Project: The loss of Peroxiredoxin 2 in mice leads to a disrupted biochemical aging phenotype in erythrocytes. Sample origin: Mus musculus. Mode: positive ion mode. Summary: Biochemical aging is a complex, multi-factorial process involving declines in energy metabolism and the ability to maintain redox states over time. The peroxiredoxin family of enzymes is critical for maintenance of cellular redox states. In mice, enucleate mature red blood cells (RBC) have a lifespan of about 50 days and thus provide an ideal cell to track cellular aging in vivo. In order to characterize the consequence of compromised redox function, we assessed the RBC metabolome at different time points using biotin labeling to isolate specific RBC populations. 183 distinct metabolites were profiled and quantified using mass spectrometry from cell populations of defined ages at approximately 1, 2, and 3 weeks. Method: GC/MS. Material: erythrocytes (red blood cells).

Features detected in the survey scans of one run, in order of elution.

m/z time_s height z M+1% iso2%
415.2 970 1.1e5 - - -
103.1 970 6.9e4 - - -
115.0 970 6.9e4 - - -
177.1 971 1.3e5 - - -
96.7 971 1.2e5 - - -
146.2 971 1.0e5 - - -
329.0 971 7.5e4 - - -
268.1 971 8.8e4 - - -
81.1 971 6.8e4 - - -
145.2 971 7.5e4 - - -
280.3 972 1.9e5 - - -
284.2 972 8.9e4 - - -
190.3 972 7.9e4 - - -
71.6 972 7.0e4 - - -
204.5 972 9.9e4 - - -
265.1 973 1.9e5 - - -
357.1 973 8.0e4 - - -
72.0 973 1.8e5 - - -
163.1 973 8.2e4 - - -
248.9 974 1.7e5 - - -
203.5 974 8.6e4 - - -
149.2 974 6.9e4 - - -
429.6 974 9.6e4 - - -
189.2 974 9.4e4 - - -
202.9 974 6.8e4 - - -
399.2 974 6.8e4 - - -
66.2 975 8.6e4 - - -
72.3 975 1.5e5 - - -
190.2 975 9.6e4 - - -
179.1 975 7.1e4 - - -
146.3 976 1.7e5 - - -
95.1 976 6.8e4 - - -
115.1 976 1.0e5 - - -
132.2 976 8.9e4 - - -
195.1 976 7.7e4 - - -
327.3 977 1.2e5 - - -
401.0 977 7.1e4 - - -
279.8 977 1.2e5 - - -
295.1 977 1.1e5 1 27 -
431.1 977 7.9e4 - - -
219.1 977 8.0e4 - - -
429.8 978 1.1e5 - - -
220.2 978 7.7e4 - - -
89.0 978 7.1e4 - - -
192.1 978 1.6e5 - - -
95.2 978 7.2e4 - - -
81.1 978 6.8e4 - - -
251.1 978 9.9e4 - - -
96.9 978 7.7e4 - - -
268.2 979 8.0e4 - - -
131.1 979 1.0e5 - - -
253.1 979 8.7e4 - - -
197.2 979 9.6e4 - - -
210.1 979 9.0e4 - - -
205.6 980 1.9e5 - - -
117.1 980 7.3e4 - - -
190.4 980 1.4e5 - - -
415.1 980 1.0e5 - - -
340.3 980 8.1e4 - - -
284.1 980 9.5e4 - - -
220.8 981 1.3e5 - - -
401.1 981 8.8e4 - - -
204.8 981 1.4e5 - - -
343.1 981 1.8e5 - - -
132.8 981 1.5e5 - - -
204.1 981 8.9e4 - - -
95.2 981 7.6e4 - - -
206.1 981 3.4e5 - - -
355.1 982 2.2e5 - - -
328.0 982 1.1e5 - - -
266.2 982 8.5e4 - - -
357.1 982 7.3e4 - - -
132.3 983 7.0e4 - - -
428.5 983 6.8e4 - - -
190.6 983 1.3e5 - - -
149.1 983 1.3e5 - - -
416.1 983 7.7e4 - - -
55.0 984 8.4e4 - - -
129.1 984 2.4e5 1 16 -
69.1 984 8.3e4 - - -
219.2 984 7.2e4 - - -
96.1 984 2.7e5 - - -
326.1 984 1.1e5 - - -
328.0 984 7.6e4 - - -
146.3 984 1.6e5 - - -
194.1 985 1.1e5 - - -
431.2 985 9.9e4 - - -
131.0 985 8.0e4 - - -
119.0 985 1.2e5 - - -
266.7 986 1.0e5 - - -
429.1 986 2.0e5 - - -
134.1 986 7.2e4 - - -
280.1 987 1.1e5 - - -
343.1 987 1.5e5 - - -
176.8 987 9.6e4 - - -
132.1 987 7.5e4 - - -
179.2 987 7.0e4 - - -
135.1 987 1.2e5 - - -
253.0 987 1.1e5 - - -
210.1 987 9.8e4 - - -
401.1 987 8.2e4 - - -
71.1 987 8.0e4 - - -
192.1 988 1.7e5 - - -
280.5 988 1.6e5 - - -
219.1 988 8.6e4 - - -
220.1 988 7.3e4 - - -
197.2 988 1.1e5 1 23 -
77.0 988 9.4e4 - - -
268.1 988 8.7e4 - - -
149.3 988 7.2e4 - - -
279.0 989 6.8e4 - - -
149.1 989 1.1e5 - - -
266.2 989 8.6e4 - - -
135.4 989 7.7e4 - - -
92.9 989 7.0e4 - - -
206.2 989 2.9e5 - - -
96.4 989 1.8e5 - - -
145.2 989 1.0e5 - - -
280.5 990 2.1e5 - - -
204.3 990 1.0e5 - - -
327.9 990 7.8e4 - - -
430.2 990 1.2e5 - - -
279.4 990 8.7e4 - - -
163.1 990 7.8e4 - - -
195.1 990 8.3e4 - - -
489.3 990 7.8e4 1 33 -
135.4 990 7.5e4 - - -
97.1 990 7.5e4 - - -
203.1 990 8.1e4 - - -
313.2 990 7.3e4 - - -
313.7 991 7.4e4 - - -
342.7 992 1.2e5 - - -
251.1 992 1.0e5 - - -
222.1 992 9.5e4 - - -
194.1 992 8.5e4 - - -
190.1 992 7.0e4 - - -
146.7 992 2.5e5 - - -
284.2 992 7.8e4 - - -
179.1 992 9.1e4 - - -
269.1 993 9.7e4 - - -
119.1 993 9.2e4 - - -
356.1 993 1.0e5 - - -
415.1 993 1.2e5 - - -
96.4 993 1.1e5 - - -
340.2 993 1.0e5 - - -
146.2 993 1.6e5 - - -
163.0 993 9.0e4 - - -
58.7 993 7.2e4 - - -
205.7 994 1.6e5 - - -
145.1 994 8.9e4 - - -
219.2 994 8.0e4 - - -
118.7 994 8.2e4 - - -
210.1 994 9.6e4 - - -
430.1 994 9.6e4 - - -
197.2 995 1.0e5 - - -
149.2 995 1.0e5 - - -
97.2 995 1.0e5 - - -
266.5 995 1.0e5 - - -
96.9 995 7.5e4 - - -
340.1 996 9.1e4 - - -
284.2 996 7.0e4 - - -
401.0 996 8.4e4 1 40 -
102.9 997 9.8e4 - - -
204.6 997 1.2e5 - - -
132.1 998 1.0e5 - - -
269.2 998 6.9e4 - - -
328.0 998 6.8e4 - - -
97.0 998 1.0e5 - - -
55.1 998 9.3e4 - - -
283.6 998 7.6e4 - - -
428.8 998 9.0e4 - - -
146.0 999 1.2e5 - - -
339.7 999 9.2e4 - - -
295.0 999 1.4e5 - - -
250.4 999 7.4e4 - - -
269.1 999 7.2e4 - - -
326.3 1000 9.9e4 - - -
135.4 1000 7.2e4 - - -
146.6 1000 1.6e5 - - -
195.1 1000 8.1e4 - - -
95.6 1000 1.2e5 - - -
280.2 1000 1.6e5 - - -
429.3 1000 1.3e5 - - -
164.6 1000 8.6e4 - - -
190.4 1001 1.1e5 - - -
340.3 1001 9.8e4 - - -
194.1 1001 8.8e4 - - -
132.3 1001 7.4e4 - - -
97.2 1001 6.8e4 - - -
131.0 1002 7.0e4 - - -
163.1 1002 8.0e4 - - -
278.8 1002 7.4e4 - - -
279.7 1002 1.2e5 - - -
295.0 1002 1.1e5 - - -
401.1 1002 9.6e4 1 40 -
503.4 1002 8.5e4 1 52 -
344.0 1002 8.0e4 - - -
415.2 1003 1.3e5 1 38 -
269.1 1003 9.0e4 - - -
340.2 1003 1.4e5 - - -
89.2 1003 8.7e4 - - -
96.6 1003 1.1e5 - - -
354.3 1003 1.0e5 - - -
205.1 1003 2.0e5 - - -
119.1 1003 1.1e5 - - -
162.6 1003 9.5e4 - - -
220.7 1003 8.8e4 - - -
134.0 1005 7.1e4 - - -
131.9 1005 7.5e4 - - -
326.2 1006 1.4e5 - - -
204.4 1006 1.2e5 - - -
431.1 1006 6.8e4 - - -
71.6 1006 9.3e4 - - -
118.7 1006 9.5e4 - - -
428.9 1006 1.6e5 - - -
430.2 1006 1.1e5 - - -
218.9 1006 8.0e4 - - -
66.0 1007 6.9e4 - - -
205.5 1007 2.1e5 - - -
266.3 1007 9.4e4 - - -
253.1 1007 7.3e4 - - -
324.0 1007 7.6e4 - - -
279.2 1007 7.1e4 - - -
146.5 1008 1.3e5 - - -
236.9 1008 7.7e4 - - -
265.0 1008 2.0e5 - - -
340.1 1008 1.0e5 - - -
269.1 1008 1.0e5 - - -
190.5 1008 9.2e4 - - -
77.1 1008 7.3e4 - - -
205.1 1008 2.0e5 - - -
72.0 1008 1.5e5 - - -
149.1 1008 1.1e5 - - -
295.1 1008 7.4e4 1 25 -
329.1 1009 7.0e4 - - -
203.3 1009 8.0e4 - - -
222.1 1009 7.5e4 - - -
249.5 1009 7.3e4 - - -
97.2 1009 6.8e4 - - -
179.1 1010 9.1e4 - - -
149.2 1010 1.0e5 - - -
265.3 1010 1.1e5 - - -
176.6 1010 9.9e4 - - -
103.0 1010 7.5e4 - - -
339.1 1010 8.2e4 - - -
324.7 1011 1.3e5 - - -
59.0 1011 1.1e5 - - -
165.0 1011 9.3e4 - - -
253.1 1011 8.3e4 - - -
239.1 1011 8.3e4 - - -
190.0 1011 6.9e4 - - -
132.8 1012 1.9e5 - - -
97.1 1012 9.2e4 - - -
428.7 1012 7.7e4 - - -
249.1 1012 1.1e5 - - -
148.7 1012 7.6e4 - - -
429.2 1012 2.6e5 - - -
357.2 1012 7.0e4 - - -
194.1 1013 6.9e4 - - -
280.1 1013 1.1e5 - - -
209.9 1013 7.9e4 - - -
197.3 1013 7.3e4 - - -
431.2 1013 7.2e4 - - -
340.3 1013 1.7e5 - - -
415.1 1013 9.3e4 - - -
253.2 1013 7.8e4 - - -
401.1 1013 1.0e5 - - -
59.3 1014 7.8e4 - - -
324.2 1014 7.6e4 - - -
354.6 1014 7.0e4 - - -
96.2 1014 2.1e5 - - -
280.3 1014 1.3e5 - - -
55.1 1014 7.9e4 - - -
91.0 1014 7.3e4 - - -
190.6 1014 1.7e5 - - -
197.1 1014 8.2e4 - - -
95.3 1014 7.5e4 - - -
96.0 1015 2.6e5 - - -
132.2 1015 7.1e4 - - -
75.2 1015 1.8e5 - - -
340.3 1015 1.0e5 - - -
339.1 1015 7.3e4 - - -
219.2 1015 7.2e4 - - -
189.2 1015 8.0e4 - - -
149.1 1015 1.1e5 - - -
77.2 1015 7.4e4 - - -
131.3 1016 9.6e4 - - -
72.4 1016 2.4e5 - - -
356.1 1016 1.1e5 - - -
204.4 1016 1.1e5 - - -
96.7 1016 1.3e5 - - -
430.1 1016 1.0e5 - - -
222.2 1017 7.3e4 - - -
146.0 1017 1.2e5 - - -
269.2 1017 6.9e4 - - -
266.2 1018 6.8e4 - - -
77.2 1018 9.4e4 - - -
339.4 1018 7.6e4 - - -
250.1 1019 7.4e4 - - -
356.3 1019 7.1e4 - - -
265.1 1019 2.0e5 - - -
251.1 1019 1.0e5 - - -
210.2 1019 8.9e4 - - -
145.2 1019 7.3e4 - - -
253.3 1019 6.8e4 - - -
295.2 1019 6.8e4 - - -
344.0 1019 6.8e4 - - -
327.0 1020 1.8e5 - - -
177.0 1020 1.1e5 - - -
132.3 1020 9.2e4 - - -
134.0 1020 7.5e4 - - -
95.2 1020 8.3e4 - - -
76.7 1020 7.0e4 - - -
194.2 1021 9.4e4 - - -
115.1 1021 7.1e4 - - -
204.0 1021 1.0e5 - - -
204.8 1021 8.7e4 - - -
193.2 1022 2.0e5 - - -
280.3 1022 1.1e5 - - -
248.8 1022 8.3e4 - - -
268.9 1022 7.9e4 - - -
146.5 1022 1.4e5 - - -
327.9 1022 1.0e5 - - -
324.2 1022 8.0e4 - - -
340.0 1022 7.2e4 - - -
503.3 1022 6.9e4 - - -
340.4 1023 9.7e4 - - -
197.3 1023 7.7e4 - - -
325.1 1023 2.6e5 - - -
429.8 1023 8.6e4 - - -
134.2 1023 7.3e4 - - -
97.1 1023 9.2e4 - - -
267.9 1024 1.0e5 - - -
324.6 1024 1.3e5 - - -
339.2 1024 9.5e4 - - -
163.0 1024 8.4e4 - - -
179.2 1024 7.3e4 - - -
117.0 1024 6.9e4 - - -
326.0 1024 1.3e5 - - -
428.7 1024 9.8e4 - - -
343.7 1024 9.5e4 - - -
205.2 1025 1.7e5 - - -
145.0 1025 7.1e4 - - -
284.0 1025 6.9e4 - - -
71.5 1025 8.1e4 - - -
253.0 1025 8.1e4 - - -
431.2 1026 1.0e5 - - -
430.2 1026 1.1e5 - - -
118.8 1026 8.1e4 - - -
219.2 1026 7.7e4 - - -
266.6 1026 1.0e5 - - -
311.2 1026 7.1e4 - - -
87.1 1027 7.9e4 - - -
324.8 1027 1.3e5 - - -
326.5 1027 1.1e5 - - -
103.0 1027 6.8e4 - - -
205.7 1027 2.2e5 - - -
146.2 1027 1.2e5 - - -
222.1 1027 9.3e4 - - -
265.5 1027 8.3e4 - - -
132.5 1028 1.6e5 - - -
204.7 1028 1.5e5 - - -
415.1 1028 1.2e5 - - -
340.4 1028 1.1e5 - - -
266.2 1028 7.1e4 - - -
117.1 1028 8.2e4 - - -
249.1 1028 1.2e5 - - -
328.2 1028 6.9e4 - - -
95.9 1029 2.5e5 - - -
340.0 1029 9.1e4 - - -
203.2 1029 8.6e4 - - -
71.4 1029 7.8e4 - - -
178.1 1029 7.3e4 - - -
357.2 1029 6.9e4 - - -
205.6 1030 1.7e5 - - -
311.3 1030 1.6e5 - - -
279.2 1030 9.3e4 - - -
96.8 1030 9.2e4 - - -
190.2 1030 9.1e4 - - -
77.1 1030 6.9e4 - - -
280.2 1031 2.0e5 - - -
401.2 1031 1.1e5 1 38 -
134.1 1031 9.0e4 - - -
197.0 1031 9.3e4 - - -
97.2 1031 8.4e4 - - -
278.7 1031 8.3e4 - - -
430.2 1031 1.2e5 - - -
356.1 1031 9.1e4 - - -
399.1 1031 7.8e4 - - -
328.1 1032 8.9e4 - - -
145.3 1032 6.9e4 - - -
132.1 1032 6.8e4 - - -
149.1 1032 1.3e5 - - -
324.2 1032 1.0e5 - - -
210.2 1032 8.0e4 - - -
325.3 1032 1.1e5 - - -
179.1 1032 8.3e4 - - -
431.0 1032 7.4e4 - - -
340.5 1033 1.5e5 - - -
326.2 1033 1.2e5 - - -
